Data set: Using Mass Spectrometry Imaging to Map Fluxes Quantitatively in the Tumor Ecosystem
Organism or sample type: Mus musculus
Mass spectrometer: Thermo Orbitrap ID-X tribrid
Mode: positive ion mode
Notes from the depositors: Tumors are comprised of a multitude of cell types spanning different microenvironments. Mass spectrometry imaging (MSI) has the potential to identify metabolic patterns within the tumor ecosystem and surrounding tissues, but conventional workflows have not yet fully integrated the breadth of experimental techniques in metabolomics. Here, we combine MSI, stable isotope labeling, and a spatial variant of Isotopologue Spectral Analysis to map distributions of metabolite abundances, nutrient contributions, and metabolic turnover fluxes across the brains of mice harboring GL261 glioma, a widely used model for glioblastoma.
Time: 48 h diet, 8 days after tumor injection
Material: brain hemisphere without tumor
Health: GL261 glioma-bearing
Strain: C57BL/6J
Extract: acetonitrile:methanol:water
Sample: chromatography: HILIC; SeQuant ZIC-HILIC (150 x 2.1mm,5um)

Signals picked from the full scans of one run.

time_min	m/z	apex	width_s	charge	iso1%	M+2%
15.61	87.044	1.2e4	18	-	-	-
15.61	411.918	8.2e3	116	-	-	-
15.61	190.107	7.6e3	24	-	-	-
15.61	130.967	6.6e3	30	-	-	-
15.61	202.924	6.3e3	20	-	-	-
15.61	123.080	5.2e3	16	-	-	-
15.61	143.040	5.1e3	26	-	-	-
15.61	572.850	4.7e3	112	-	-	-
15.61	206.154	3.8e3	10	-	-	-
15.61	750.805	3.1e3	30	-	-	-
15.61	456.909	2.4e3	38	-	-	-
15.61	277.128	2.3e3	110	-	-	-
15.64	352.928	1.9e4	20	-	-	-
15.64	552.857	1.3e4	114	-	-	-
15.64	704.863	7.1e3	100	-	-	-
15.64	748.827	6.5e3	28	-	-	-
15.64	220.932	5.8e3	30	-	-	-
15.64	236.934	4.7e3	114	-	-	-
15.64	105.055	4.3e3	77	-	-	-
15.64	454.871	3.8e3	77	-	-	-
15.64	136.076	2.6e3	32	-	-	-
15.64	258.932	2.3e3	63	-	-	-
15.68	528.899	2.4e4	112	-	-	-
15.68	213.073	5.0e3	10	-	-	-
15.68	126.055	4.7e3	39	-	-	-
15.68	111.055	4.4e3	45	-	-	-
15.68	74.060	3.3e3	10	-	-	-
15.68	75.100	2.6e3	8	-	-	-
15.71	131.118	1.0e4	18	-	-	-
15.71	121.086	8.6e3	24	-	-	-
15.71	91.029	6.8e3	16	-	-	-
15.71	83.060	6.0e3	20	-	-	-
15.71	116.071	5.5e3	16	-	-	-
15.71	188.070	4.6e3	20	-	-	-
15.71	163.133	4.6e3	51	-	-	-
15.71	331.954	2.3e3	112	-	-	-
15.74	143.039	4.0e3	8	-	-	-
15.74	134.012	3.8e3	16	-	-	-
15.74	132.065	3.1e3	39	-	-	-
15.74	414.862	2.9e3	123	-	-	-
15.78	113.107	5.6e3	32	-	-	-
15.78	69.034	3.4e3	12	-	-	-
15.78	172.116	3.2e3	16	-	-	-
15.78	216.011	2.5e3	39	-	-	-
15.81	122.096	6.8e4	39	-	-	-
15.81	146.979	1.4e4	16	-	-	-
15.81	81.045	1.1e4	26	-	-	-
15.81	89.060	5.6e3	10	-	-	-
15.84	161.050	7.7e3	20	-	-	-
15.84	132.965	3.6e3	32	-	-	-
15.84	86.096	3.5e3	16	-	-	-
15.84	189.123	2.4e3	18	-	-	-
15.87	144.980	4.3e4	8	-	-	-
15.87	116.071	6.1e3	8	-	-	-
